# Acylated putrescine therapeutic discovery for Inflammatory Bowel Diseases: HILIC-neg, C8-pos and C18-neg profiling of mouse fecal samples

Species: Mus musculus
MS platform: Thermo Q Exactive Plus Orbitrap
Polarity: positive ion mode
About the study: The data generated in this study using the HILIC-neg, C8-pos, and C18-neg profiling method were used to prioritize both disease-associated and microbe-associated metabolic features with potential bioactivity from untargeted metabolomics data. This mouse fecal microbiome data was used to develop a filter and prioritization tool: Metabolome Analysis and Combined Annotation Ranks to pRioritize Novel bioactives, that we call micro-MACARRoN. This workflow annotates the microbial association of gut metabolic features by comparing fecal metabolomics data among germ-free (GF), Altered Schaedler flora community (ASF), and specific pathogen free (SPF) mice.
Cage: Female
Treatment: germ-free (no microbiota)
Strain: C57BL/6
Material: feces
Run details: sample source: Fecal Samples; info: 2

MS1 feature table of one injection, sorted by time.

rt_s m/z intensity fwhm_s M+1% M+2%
590 629.549 2.9e5 4 44 -
590 842.663 2.8e5 5 52 14
590 859.643 2.4e5 4 63 21
591 449.154 5.5e5 112 - -
591 770.609 3.9e5 4 54 18
591 775.564 9.6e5 4 56 17
592 624.627 3.0e5 6 48 -
593 714.640 4.5e5 3 46 21
593 570.525 3.7e5 4 43 -
593 719.595 3.1e5 3 55 -
593 575.481 2.9e5 3 38 -
593 667.607 4.9e5 7 26 -
594 671.559 1.2e6 6 42 -
594 666.603 1.1e6 6 - -
594 706.598 8.8e5 3 46 14
594 644.595 7.5e5 4 49 -
594 711.554 4.5e5 4 50 13
595 690.637 1.0e6 4 43 11
596 874.734 8.3e5 4 54 15
596 896.716 5.6e5 4 55 19
596 847.642 4.0e5 4 55 -
596 842.689 2.4e5 4 74 17
597 740.655 2.7e5 4 47 19
597 465.467 3.5e5 4 - -
598 656.582 1.1e6 4 45 10
598 835.642 5.2e5 4 55 19
598 661.538 4.8e5 4 44 10
598 688.621 4.6e5 3 47 -
598 830.686 3.5e5 3 57 18
598 666.639 7.9e5 3 42 -
598 669.440 4.9e5 3 - -
598 692.619 2.4e5 3 42 -
599 680.655 2.3e5 4 49 -
599 685.412 3.4e5 3 39 15
599 670.444 2.3e5 3 25 -
600 652.660 4.8e5 4 54 14
601 649.565 7.3e5 5 - -
601 663.532 3.3e5 5 - -
601 933.715 2.8e5 5 - -
601 656.618 2.7e5 6 51 -
602 928.760 2.6e5 6 - -
602 341.305 6.6e5 7 23 -
602 571.488 4.1e5 4 52 11
603 815.700 3.9e5 4 - -
604 823.642 1.3e6 4 56 15
604 818.687 1.1e6 4 61 16
604 828.649 4.6e5 6 54 -
604 383.367 2.4e5 4 28 -
605 687.553 5.7e5 4 46 12
605 638.643 2.3e5 5 55 19
605 861.658 1.4e6 4 57 19
605 856.703 1.2e6 3 58 19
605 744.593 3.7e5 3 46 -
605 631.564 3.3e5 5 53 11
605 397.383 2.3e5 4 30 -
605 369.351 2.3e5 1 - -
606 768.665 3.3e5 3 67 20
606 830.688 3.1e5 3 45 21
606 636.629 1.0e6 4 45 -
606 835.643 3.6e5 4 56 -
606 682.671 3.6e5 4 - -
606 658.611 3.5e5 4 36 -
608 648.629 6.4e5 3 49 -
608 584.561 3.1e5 5 47 -
608 915.704 3.2e5 9 60 -
609 540.469 1.1e6 4 - -
609 910.752 3.3e5 10 61 -
609 670.612 2.2e5 3 40 -
609 672.627 2.3e5 5 53 -
610 620.577 7.3e5 4 50 12
610 673.574 3.3e5 4 46 -
610 668.619 3.6e5 4 - -
611 538.454 9.1e5 4 49 -
611 708.614 8.2e5 6 51 15
611 713.569 4.5e5 5 50 16
611 569.471 4.7e5 8 44 -
611 662.587 2.3e5 4 58 19
613 654.621 2.4e5 4 54 -
613 886.750 2.9e5 6 63 -
614 535.430 3.0e5 4 - -
614 397.383 9.0e5 4 33 6
614 598.474 3.1e5 4 45 -
615 279.232 3.3e5 8 - -
615 891.705 2.7e5 9 58 -
616 734.629 2.8e5 4 49 19
616 653.662 2.8e5 7 22 -
617 712.660 3.0e5 4 54 16
618 694.634 4.4e5 4 54 16
618 685.616 2.3e5 10 - -
618 696.686 4.7e5 5 - -
618 699.590 4.7e5 4 49 12
619 697.689 2.4e5 5 - -
620 760.645 5.0e5 4 53 15
620 684.613 4.4e5 11 - -
620 727.565 3.6e5 3 58 16
620 765.600 2.6e5 4 49 20
620 648.608 1.2e6 4 53 -
620 749.548 7.4e5 4 49 15
620 653.563 4.4e5 4 52 -
621 863.674 5.1e5 4 55 18
